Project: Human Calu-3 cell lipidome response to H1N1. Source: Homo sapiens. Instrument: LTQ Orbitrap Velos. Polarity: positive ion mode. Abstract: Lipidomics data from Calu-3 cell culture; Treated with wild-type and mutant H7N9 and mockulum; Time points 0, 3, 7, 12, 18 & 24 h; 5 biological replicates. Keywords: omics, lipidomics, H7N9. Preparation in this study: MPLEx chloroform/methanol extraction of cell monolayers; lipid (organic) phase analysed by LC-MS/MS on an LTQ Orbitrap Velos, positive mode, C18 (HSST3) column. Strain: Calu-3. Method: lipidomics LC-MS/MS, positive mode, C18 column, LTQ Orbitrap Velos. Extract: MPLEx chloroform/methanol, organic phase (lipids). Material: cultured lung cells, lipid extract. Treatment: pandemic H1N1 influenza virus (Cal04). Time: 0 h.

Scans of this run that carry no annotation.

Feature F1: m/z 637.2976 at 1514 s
<peaks>
ion at 184.071, 13
ion at 337.019, 8
ion at 393.082, 16
ion at 469.112, 5
ion at 525.173, 39
ion at 581.235, 100
ion at 637.297, 13
</peaks>

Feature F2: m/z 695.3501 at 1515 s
<peaks>
ion at 104.933, 25
ion at 121.091, 20
ion at 153.045, 19
ion at 167.206, 23
ion at 184.071, 88
ion at 187.173, 24
ion at 293.676, 23
ion at 334.728, 20
ion at 369.982, 22
ion at 416.663, 22
ion at 438.212, 31
ion at 484.369, 28
ion at 503.319, 26
ion at 505.331, 26
ion at 506.344, 100
ion at 546.678, 26
ion at 571.128, 19
ion at 616.534, 22
</peaks>

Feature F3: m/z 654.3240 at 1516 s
<peaks>
ion at 302.135, 5
ion at 408.226, 5
ion at 455.100, 7
ion at 534.357, 6
ion at 536.503, 4
ion at 542.498, 4
ion at 566.665, 8
ion at 578.427, 9
ion at 580.374, 5
ion at 595.321, 5
ion at 596.446, 19
ion at 598.386, 6
ion at 612.983, 5
ion at 618.219, 5
ion at 619.384, 15
ion at 636.486, 28
ion at 637.317, 100
ion at 638.366, 5
</peaks>

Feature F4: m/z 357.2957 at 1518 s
<peaks>
ion at 95.084, 13
ion at 97.100, 9
ion at 107.084, 7
ion at 109.100, 9
ion at 115.038, 13
ion at 121.100, 18
ion at 135.115, 14
ion at 149.131, 8
ion at 227.922, 47
ion at 237.918, 15
ion at 247.238, 12
ion at 265.248, 9
ion at 267.964, 28
ion at 276.812, 7
ion at 279.952, 6
ion at 287.003, 15
ion at 316.854, 100
ion at 326.849, 29
</peaks>

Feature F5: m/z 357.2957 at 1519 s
<peaks>
ion at 113.149, 3
ion at 115.051, 17
ion at 133.009, 10
ion at 227.194, 12
ion at 245.159, 49
ion at 247.295, 23
ion at 265.244, 89
ion at 283.207, 56
ion at 287.210, 2
ion at 297.257, 5
ion at 299.066, 2
ion at 321.261, 2
ion at 339.274, 100
ion at 340.225, 4
</peaks>

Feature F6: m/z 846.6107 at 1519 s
<peaks>
ion at 106.874, 6
ion at 107.903, 8
ion at 184.070, 63
ion at 196.155, 6
ion at 267.232, 6
ion at 283.265, 7
ion at 375.193, 7
ion at 464.680, 6
ion at 614.385, 5
ion at 685.706, 6
ion at 759.528, 7
ion at 846.616, 100
</peaks>

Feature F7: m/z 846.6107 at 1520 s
<peaks>
ion at 492.874, 3
ion at 532.289, 4
ion at 535.277, 3
ion at 562.308, 3
ion at 564.250, 6
ion at 569.658, 3
ion at 644.784, 3
ion at 660.101, 5
ion at 660.857, 6
ion at 661.676, 100
ion at 662.338, 4
ion at 684.422, 3
ion at 759.281, 6
ion at 761.386, 5
ion at 787.903, 5
ion at 802.486, 9
ion at 828.479, 21
ion at 829.808, 7
</peaks>

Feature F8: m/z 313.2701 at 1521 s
<peaks>
ion at 95.084, 11
ion at 97.100, 4
ion at 103.074, 2
ion at 109.100, 8
ion at 111.116, 1
ion at 117.090, 1
ion at 123.115, 5
ion at 125.131, 1
ion at 137.131, 2
ion at 151.146, 1
ion at 165.161, 1
ion at 221.223, 1
ion at 239.234, 4
ion at 257.244, 12
ion at 313.270, 100
</peaks>

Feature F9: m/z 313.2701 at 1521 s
<peaks>
ion at 71.078, 5
ion at 81.077, 12
ion at 83.094, 14
ion at 97.135, 8
ion at 109.067, 22
ion at 111.147, 5
ion at 123.089, 17
ion at 125.164, 10
ion at 137.105, 11
ion at 151.106, 8
ion at 165.103, 6
ion at 205.068, 3
ion at 221.181, 15
ion at 239.218, 76
ion at 257.210, 100
ion at 281.284, 5
ion at 295.279, 8
ion at 313.270, 38
</peaks>

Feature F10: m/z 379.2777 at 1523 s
<peaks>
ion at 241.203, 4
ion at 249.294, 4
ion at 250.205, 3
ion at 263.258, 5
ion at 291.136, 6
ion at 302.371, 3
ion at 303.133, 4
ion at 313.390, 7
ion at 319.179, 60
ion at 320.162, 11
ion at 321.864, 7
ion at 323.154, 7
ion at 323.820, 6
ion at 334.188, 4
ion at 351.213, 5
ion at 361.256, 100
ion at 362.227, 24
ion at 370.796, 15
</peaks>

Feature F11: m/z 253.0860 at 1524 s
<peaks>
ion at 95.084, 18
ion at 108.925, 100
ion at 109.100, 16
ion at 116.967, 64
ion at 120.981, 9
ion at 121.099, 6
ion at 123.116, 12
ion at 126.935, 7
ion at 132.961, 25
ion at 138.991, 12
ion at 150.954, 17
ion at 168.982, 72
ion at 193.000, 8
ion at 195.034, 23
ion at 196.167, 11
ion at 229.920, 64
ion at 235.180, 7
ion at 239.916, 21
</peaks>

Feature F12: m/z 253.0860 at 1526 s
<peaks>
ion at 59.027, 23
ion at 97.102, 3
ion at 149.119, 3
ion at 151.008, 5
ion at 165.195, 3
ion at 168.984, 6
ion at 174.936, 9
ion at 177.000, 5
ion at 193.063, 40
ion at 195.005, 70
ion at 197.120, 3
ion at 207.195, 7
ion at 210.934, 67
ion at 217.150, 17
ion at 225.238, 3
ion at 235.117, 100
ion at 236.102, 3
ion at 236.762, 3
</peaks>

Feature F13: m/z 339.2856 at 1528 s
<peaks>
ion at 93.069, 3
ion at 95.084, 15
ion at 97.064, 3
ion at 97.100, 12
ion at 107.084, 4
ion at 109.100, 12
ion at 111.115, 5
ion at 121.100, 12
ion at 123.115, 7
ion at 125.094, 3
ion at 135.115, 13
ion at 137.130, 3
ion at 139.110, 3
ion at 149.130, 8
ion at 163.146, 4
ion at 247.239, 8
ion at 265.249, 15
ion at 339.286, 100
</peaks>

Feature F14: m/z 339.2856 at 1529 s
<peaks>
ion at 121.083, 4
ion at 123.076, 5
ion at 135.111, 4
ion at 139.170, 2
ion at 149.149, 6
ion at 167.149, 3
ion at 177.116, 3
ion at 181.114, 3
ion at 195.168, 2
ion at 199.050, 3
ion at 227.187, 3
ion at 247.197, 33
ion at 265.173, 100
ion at 279.019, 6
ion at 283.226, 15
ion at 303.193, 6
ion at 321.187, 29
ion at 322.118, 4
</peaks>

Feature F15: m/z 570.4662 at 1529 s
<peaks>
ion at 133.084, 4
ion at 215.125, 93
ion at 311.290, 100
ion at 570.464, 52
</peaks>

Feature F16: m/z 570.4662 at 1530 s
<peaks>
ion at 215.067, 44
ion at 216.121, 3
ion at 237.219, 5
ion at 311.285, 100
ion at 312.307, 11
ion at 325.275, 2
ion at 371.214, 6
ion at 395.316, 4
ion at 396.285, 2
ion at 483.402, 3
ion at 485.151, 2
ion at 511.297, 3
ion at 512.350, 4
ion at 552.500, 5
ion at 553.444, 21
ion at 554.350, 3
ion at 561.804, 5
ion at 562.504, 5
</peaks>

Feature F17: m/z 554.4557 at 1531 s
<peaks>
ion at 97.100, 6
ion at 106.048, 4
ion at 111.115, 5
ion at 117.089, 6
ion at 125.131, 2
ion at 133.084, 100
ion at 177.110, 31
ion at 195.120, 2
ion at 211.239, 2
ion at 221.135, 5
ion at 239.146, 4
ion at 255.265, 3
ion at 283.171, 5
ion at 299.289, 5
ion at 327.197, 15
ion at 343.315, 2
ion at 369.330, 4
ion at 537.427, 8
</peaks>

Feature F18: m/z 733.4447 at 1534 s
<peaks>
ion at 135.079, 10
ion at 151.073, 11
ion at 184.071, 100
ion at 185.074, 9
ion at 191.140, 27
ion at 548.232, 6
</peaks>

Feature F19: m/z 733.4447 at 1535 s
<peaks>
ion at 151.126, 4
ion at 183.994, 54
ion at 510.326, 5
ion at 548.251, 47
ion at 586.344, 4
ion at 604.369, 95
ion at 609.747, 5
ion at 648.167, 8
ion at 660.324, 29
ion at 673.246, 6
ion at 675.630, 5
ion at 689.446, 7
ion at 695.494, 5
ion at 697.508, 4
ion at 698.473, 15
ion at 715.529, 30
ion at 716.431, 100
ion at 717.223, 6
</peaks>

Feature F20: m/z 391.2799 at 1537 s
<peaks>
ion at 71.075, 4
ion at 113.058, 25
ion at 148.942, 82
ion at 166.969, 13
ion at 251.098, 13
ion at 260.233, 3
ion at 261.042, 18
ion at 279.093, 100
ion at 373.316, 8
</peaks>

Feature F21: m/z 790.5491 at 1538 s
<peaks>
ion at 385.099, 3
ion at 591.421, 7
ion at 602.530, 3
ion at 605.633, 100
ion at 705.490, 3
ion at 731.465, 11
ion at 744.543, 3
ion at 772.833, 9
ion at 773.625, 10
</peaks>

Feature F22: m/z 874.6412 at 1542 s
<peaks>
ion at 575.644, 2
ion at 590.242, 4
ion at 592.323, 5
ion at 689.738, 100
ion at 787.559, 21
ion at 811.489, 3
ion at 830.290, 2
ion at 838.529, 4
ion at 856.699, 9
ion at 857.747, 5
ion at 868.053, 3
</peaks>

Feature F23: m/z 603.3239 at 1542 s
<peaks>
ion at 95.084, 25
ion at 97.100, 10
ion at 107.084, 7
ion at 109.100, 22
ion at 111.115, 6
ion at 121.100, 13
ion at 123.115, 9
ion at 135.115, 10
ion at 149.131, 6
ion at 163.147, 4
ion at 183.039, 40
ion at 228.999, 80
ion at 247.236, 4
ion at 265.247, 8
ion at 379.102, 26
ion at 435.163, 100
ion at 516.307, 6
ion at 603.324, 7
</peaks>

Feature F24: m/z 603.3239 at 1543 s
<peaks>
ion at 435.143, 78
ion at 498.357, 3
ion at 515.612, 4
ion at 516.483, 2
ion at 543.528, 5
ion at 545.255, 100
ion at 584.660, 3
ion at 585.378, 5
</peaks>

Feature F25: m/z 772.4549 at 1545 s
<peaks>
ion at 184.033, 100
ion at 500.458, 8
ion at 554.380, 11
ion at 619.367, 9
ion at 654.509, 10
ion at 684.569, 10
ion at 687.384, 10
ion at 688.084, 10
ion at 713.544, 34
ion at 727.559, 9
ion at 729.541, 15
ion at 730.736, 10
ion at 736.656, 11
ion at 744.428, 41
ion at 745.239, 11
ion at 754.260, 21
ion at 754.880, 14
ion at 755.679, 14
</peaks>

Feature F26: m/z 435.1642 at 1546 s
<peaks>
ion at 98.983, 64
ion at 130.085, 5
ion at 165.029, 15
ion at 183.039, 67
ion at 184.071, 2
ion at 208.951, 6
ion at 210.947, 18
ion at 212.944, 5
ion at 228.999, 100
ion at 322.913, 3
ion at 361.093, 2
ion at 379.102, 14
ion at 435.162, 12
</peaks>

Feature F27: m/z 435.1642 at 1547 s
<peaks>
ion at 182.967, 13
ion at 211.001, 5
ion at 228.933, 100
ion at 320.879, 26
ion at 322.842, 64
ion at 324.892, 25
ion at 379.051, 99
ion at 379.728, 2
ion at 417.209, 7
</peaks>

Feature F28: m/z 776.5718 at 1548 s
<peaks>
ion at 184.120, 37
ion at 185.056, 7
ion at 276.255, 6
ion at 591.639, 100
ion at 620.435, 5
ion at 635.526, 6
ion at 642.500, 10
ion at 652.844, 5
ion at 678.623, 18
ion at 681.478, 5
ion at 701.533, 4
ion at 716.581, 4
ion at 741.595, 11
ion at 744.775, 13
ion at 754.922, 17
ion at 758.935, 19
ion at 759.661, 24
ion at 761.002, 12
</peaks>

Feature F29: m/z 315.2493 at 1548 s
<peaks>
ion at 91.053, 12
ion at 95.083, 4
ion at 101.022, 86
ion at 109.096, 5
ion at 117.068, 100
ion at 119.033, 6
ion at 181.938, 4
ion at 187.109, 38
ion at 200.115, 4
ion at 212.903, 10
ion at 254.254, 6
ion at 254.949, 5
ion at 257.884, 10
ion at 269.186, 9
ion at 274.965, 18
ion at 287.313, 5
ion at 297.294, 16
ion at 298.278, 54
</peaks>

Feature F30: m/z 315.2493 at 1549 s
<peaks>
ion at 99.083, 38
ion at 101.081, 63
ion at 117.132, 31
ion at 187.165, 34
ion at 195.130, 7
ion at 199.176, 100
ion at 213.211, 6
ion at 217.201, 18
ion at 231.237, 5
ion at 233.184, 4
ion at 241.279, 18
ion at 254.294, 7
ion at 255.126, 11
ion at 259.178, 12
ion at 269.288, 8
ion at 279.297, 7
ion at 297.209, 61
ion at 298.232, 96
</peaks>

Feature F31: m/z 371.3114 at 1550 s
<peaks>
ion at 111.084, 2
ion at 129.008, 23
ion at 146.961, 23
ion at 195.035, 11
ion at 241.110, 32
ion at 259.150, 100
ion at 268.282, 5
ion at 294.941, 4
ion at 311.052, 3
ion at 328.994, 37
ion at 329.945, 2
ion at 353.135, 20
ion at 354.185, 9
ion at 355.043, 69
ion at 362.307, 2
ion at 371.316, 7
</peaks>

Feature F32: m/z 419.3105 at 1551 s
<peaks>
ion at 85.110, 5
ion at 127.129, 46
ion at 149.036, 9
ion at 265.252, 6
ion at 275.092, 100
ion at 293.145, 34
ion at 297.194, 10
ion at 345.132, 5
ion at 359.168, 10
ion at 361.203, 7
ion at 362.259, 3
ion at 377.283, 9
ion at 383.237, 5
ion at 384.335, 3
ion at 397.778, 3
ion at 401.339, 35
ion at 402.369, 19
ion at 410.709, 7
</peaks>

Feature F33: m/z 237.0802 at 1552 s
<peaks>
ion at 116.967, 79
ion at 134.977, 10
ion at 152.987, 3
ion at 195.033, 100
ion at 237.080, 7
</peaks>

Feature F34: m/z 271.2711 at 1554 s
<peaks>
ion at 113.131, 3
ion at 158.152, 7
ion at 159.147, 100
ion at 181.031, 4
ion at 193.019, 3
ion at 229.919, 5
ion at 230.924, 5
ion at 231.918, 28
ion at 241.913, 8
</peaks>

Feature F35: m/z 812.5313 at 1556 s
<peaks>
ion at 207.904, 79
ion at 430.334, 3
ion at 454.275, 6
ion at 605.539, 100
ion at 606.311, 3
ion at 622.790, 4
ion at 627.565, 48
ion at 645.577, 8
ion at 714.689, 53
ion at 725.504, 64
ion at 727.465, 3
ion at 752.463, 20
ion at 753.609, 4
ion at 754.351, 4
ion at 769.654, 7
ion at 791.154, 3
ion at 794.531, 8
ion at 795.587, 10
</peaks>

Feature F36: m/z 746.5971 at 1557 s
<peaks>
ion at 184.037, 100
ion at 185.031, 3
ion at 339.304, 6
ion at 463.302, 2
ion at 547.439, 8
ion at 561.670, 3
ion at 605.674, 23
ion at 661.477, 5
ion at 683.334, 3
ion at 688.749, 3
ion at 701.427, 2
ion at 703.388, 3
ion at 711.462, 6
ion at 728.005, 5
ion at 728.709, 11
ion at 729.500, 17
ion at 730.287, 3
ion at 737.838, 3
</peaks>

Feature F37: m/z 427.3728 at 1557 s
<peaks>
ion at 95.085, 3
ion at 101.058, 62
ion at 109.099, 3
ion at 111.043, 100
ion at 129.053, 39
ion at 163.150, 2
ion at 179.104, 2
ion at 214.954, 2
ion at 277.074, 4
ion at 315.109, 8
ion at 324.320, 8
ion at 339.983, 3
ion at 371.115, 20
ion at 371.173, 5
ion at 372.118, 4
ion at 379.432, 2
ion at 398.651, 3
ion at 409.346, 3
</peaks>

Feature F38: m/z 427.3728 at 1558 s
<peaks>
ion at 111.012, 4
ion at 129.013, 12
ion at 141.165, 3
ion at 269.154, 100
ion at 287.193, 23
ion at 311.312, 3
ion at 367.240, 3
ion at 369.322, 4
ion at 371.241, 4
ion at 409.332, 8
ion at 410.350, 2
</peaks>

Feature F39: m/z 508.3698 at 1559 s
<peaks>
ion at 104.116, 18
ion at 124.999, 8
ion at 181.039, 35
ion at 184.052, 23
ion at 240.037, 100
ion at 307.146, 10
ion at 367.292, 25
ion at 421.293, 17
ion at 423.136, 7
ion at 445.312, 18
ion at 448.494, 10
ion at 449.315, 9
ion at 450.075, 17
ion at 463.321, 11
ion at 472.459, 15
ion at 473.416, 12
ion at 490.314, 92
ion at 491.284, 29
</peaks>

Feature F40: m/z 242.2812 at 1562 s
<peaks>
ion at 93.070, 8
ion at 95.072, 7
ion at 115.113, 9
ion at 126.105, 15
ion at 141.120, 10
ion at 153.102, 4
ion at 167.928, 6
ion at 183.094, 5
ion at 184.189, 7
ion at 199.095, 9
ion at 200.109, 34
ion at 201.993, 5
ion at 204.940, 4
ion at 206.233, 12
ion at 207.135, 11
ion at 214.073, 34
ion at 224.164, 100
ion at 225.156, 77
</peaks>

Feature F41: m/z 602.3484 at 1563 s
<peaks>
ion at 166.020, 25
ion at 219.171, 16
ion at 241.153, 3
ion at 384.184, 23
ion at 515.304, 1
ion at 602.347, 100
</peaks>

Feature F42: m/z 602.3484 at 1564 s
<peaks>
ion at 165.948, 18
ion at 219.116, 2
ion at 241.081, 2
ion at 384.155, 62
ion at 584.339, 1
ion at 602.349, 100
</peaks>

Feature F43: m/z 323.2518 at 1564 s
<peaks>
ion at 95.084, 3
ion at 98.983, 4
ion at 109.100, 3
ion at 123.115, 3
ion at 128.962, 1
ion at 147.111, 1
ion at 219.113, 1
ion at 256.808, 1
ion at 263.019, 2
ion at 299.774, 1
ion at 305.189, 1
ion at 305.213, 1
ion at 323.252, 100
</peaks>

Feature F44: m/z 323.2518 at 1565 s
<peaks>
ion at 99.046, 3
ion at 111.103, 7
ion at 137.984, 4
ion at 169.165, 12
ion at 179.164, 9
ion at 189.046, 4
ion at 193.177, 3
ion at 207.260, 4
ion at 211.008, 57
ion at 212.848, 4
ion at 235.225, 14
ion at 245.274, 9
ion at 249.280, 4
ion at 263.201, 21
ion at 266.166, 4
ion at 287.310, 8
ion at 305.363, 100
ion at 306.300, 10
</peaks>

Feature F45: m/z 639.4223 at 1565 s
<peaks>
ion at 116.069, 11
ion at 165.028, 17
ion at 337.018, 22
ion at 338.022, 22
ion at 339.024, 20
ion at 353.183, 13
ion at 354.186, 19
ion at 355.191, 13
ion at 380.311, 37
ion at 393.081, 17
ion at 394.084, 32
ion at 395.087, 22
ion at 470.113, 8
ion at 471.116, 14
ion at 526.173, 32
ion at 527.176, 66
ion at 582.233, 20
ion at 583.237, 100
</peaks>

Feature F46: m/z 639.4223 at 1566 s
<peaks>
ion at 415.357, 2
ion at 527.209, 3
ion at 554.194, 3
ion at 581.244, 3
ion at 582.300, 24
ion at 583.245, 100
ion at 583.955, 4
ion at 603.306, 2
ion at 621.471, 8
ion at 622.515, 3
</peaks>

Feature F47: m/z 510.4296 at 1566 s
<peaks>
ion at 104.106, 100
ion at 105.109, 6
ion at 124.998, 4
ion at 133.084, 24
ion at 177.110, 6
ion at 181.023, 3
ion at 184.071, 20
ion at 240.097, 4
ion at 241.099, 3
ion at 283.171, 4
</peaks>

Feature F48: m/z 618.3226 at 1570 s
<peaks>
ion at 285.117, 17
ion at 291.264, 21
ion at 323.394, 18
ion at 341.357, 17
ion at 400.157, 37
ion at 416.309, 21
ion at 460.856, 19
ion at 469.437, 21
ion at 487.200, 23
ion at 488.362, 17
ion at 496.602, 21
ion at 533.017, 37
ion at 561.547, 17
ion at 588.519, 18
ion at 600.457, 100
ion at 601.105, 21
ion at 601.993, 25
ion at 609.090, 26
</peaks>

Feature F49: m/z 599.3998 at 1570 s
<peaks>
ion at 133.085, 2
ion at 164.114, 2
ion at 219.171, 86
ion at 220.175, 100
ion at 221.178, 34
</peaks>

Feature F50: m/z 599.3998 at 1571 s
<peaks>
ion at 204.247, 3
ion at 219.121, 75
ion at 220.109, 100
ion at 221.109, 43
ion at 526.178, 8
ion at 541.318, 3
ion at 543.261, 2
ion at 580.526, 2
ion at 581.365, 14
ion at 582.372, 32
</peaks>

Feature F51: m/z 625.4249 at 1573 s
<peaks>
ion at 219.206, 10
ion at 339.403, 7
ion at 369.164, 7
ion at 406.225, 32
ion at 407.173, 26
ion at 435.237, 9
ion at 437.301, 13
ion at 540.522, 9
ion at 543.194, 5
ion at 553.539, 6
ion at 564.320, 7
ion at 565.502, 15
ion at 567.237, 17
ion at 581.401, 6
ion at 595.463, 16
ion at 607.493, 31
ion at 608.336, 13
ion at 625.429, 100
</peaks>

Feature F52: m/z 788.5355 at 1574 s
<peaks>
ion at 183.983, 60
ion at 530.262, 5
ion at 547.303, 7
ion at 601.766, 6
ion at 603.506, 100
ion at 604.136, 6
ion at 655.607, 6
ion at 683.380, 5
ion at 685.164, 6
ion at 686.420, 11
ion at 703.075, 6
ion at 716.447, 6
ion at 726.368, 7
ion at 728.511, 5
ion at 729.449, 8
ion at 744.522, 12
ion at 770.648, 29
ion at 771.616, 98
</peaks>

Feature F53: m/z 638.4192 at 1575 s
<peaks>
ion at 95.117, 4
ion at 100.128, 4
ion at 103.065, 4
ion at 165.027, 4
ion at 171.055, 4
ion at 202.042, 4
ion at 227.749, 4
ion at 320.219, 4
ion at 337.019, 6
ion at 393.081, 7
ion at 394.082, 7
ion at 450.869, 4
ion at 470.112, 4
ion at 503.237, 5
ion at 525.173, 11
ion at 526.174, 40
ion at 581.233, 11
ion at 582.236, 100
</peaks>

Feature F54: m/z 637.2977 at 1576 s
<peaks>
ion at 184.071, 5
ion at 337.019, 2
ion at 353.183, 4
ion at 393.082, 8
ion at 469.111, 2
ion at 525.172, 27
ion at 581.234, 100
ion at 637.289, 20
</peaks>

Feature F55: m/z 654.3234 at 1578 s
<peaks>
ion at 452.509, 3
ion at 569.085, 5
ion at 592.642, 2
ion at 596.369, 4
ion at 598.219, 3
ion at 614.590, 2
ion at 636.368, 11
ion at 637.369, 100
ion at 638.588, 2
</peaks>

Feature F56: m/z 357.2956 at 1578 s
<peaks>
ion at 95.084, 18
ion at 97.100, 9
ion at 107.084, 11
ion at 109.100, 20
ion at 111.116, 10
ion at 115.037, 49
ion at 121.100, 34
ion at 123.115, 12
ion at 135.115, 33
ion at 149.130, 17
ion at 227.922, 11
ion at 247.239, 51
ion at 265.249, 36
ion at 267.964, 35
ion at 287.003, 11
ion at 316.854, 100
ion at 326.849, 22
ion at 339.285, 25
</peaks>

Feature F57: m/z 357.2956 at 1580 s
<peaks>
ion at 115.066, 21
ion at 133.042, 11
ion at 200.174, 2
ion at 207.068, 3
ion at 211.202, 2
ion at 227.232, 4
ion at 238.179, 3
ion at 245.144, 49
ion at 246.044, 2
ion at 247.212, 18
ion at 265.221, 80
ion at 283.203, 58
ion at 297.155, 6
ion at 301.066, 3
ion at 311.142, 3
ion at 338.141, 3
ion at 339.215, 100
ion at 340.144, 6
</peaks>

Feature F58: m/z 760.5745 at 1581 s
<peaks>
ion at 183.994, 100
ion at 185.034, 2
ion at 281.047, 8
ion at 282.039, 3
ion at 283.020, 4
ion at 431.172, 3
ion at 505.086, 10
ion at 525.367, 2
ion at 547.413, 4
ion at 575.599, 16
ion at 606.652, 4
ion at 675.076, 3
ion at 676.149, 4
ion at 700.342, 2
ion at 704.496, 2
ion at 742.645, 14
ion at 743.537, 9
ion at 751.666, 3
</peaks>

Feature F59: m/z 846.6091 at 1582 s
<peaks>
ion at 516.343, 3
ion at 532.438, 3
ion at 562.154, 4
ion at 564.177, 9
ion at 580.168, 3
ion at 605.681, 3
ion at 628.104, 5
ion at 661.688, 100
ion at 722.456, 4
ion at 726.506, 5
ion at 731.216, 3
ion at 737.410, 4
ion at 748.308, 6
ion at 759.672, 5
ion at 786.326, 46
ion at 787.517, 3
ion at 828.573, 10
ion at 829.463, 5
</peaks>

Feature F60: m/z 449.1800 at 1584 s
<peaks>
ion at 146.992, 3
ion at 165.013, 3
ion at 229.095, 17
ion at 242.990, 62
ion at 285.140, 24
ion at 393.130, 100
ion at 417.205, 15
ion at 419.179, 8
ion at 431.252, 9
</peaks>
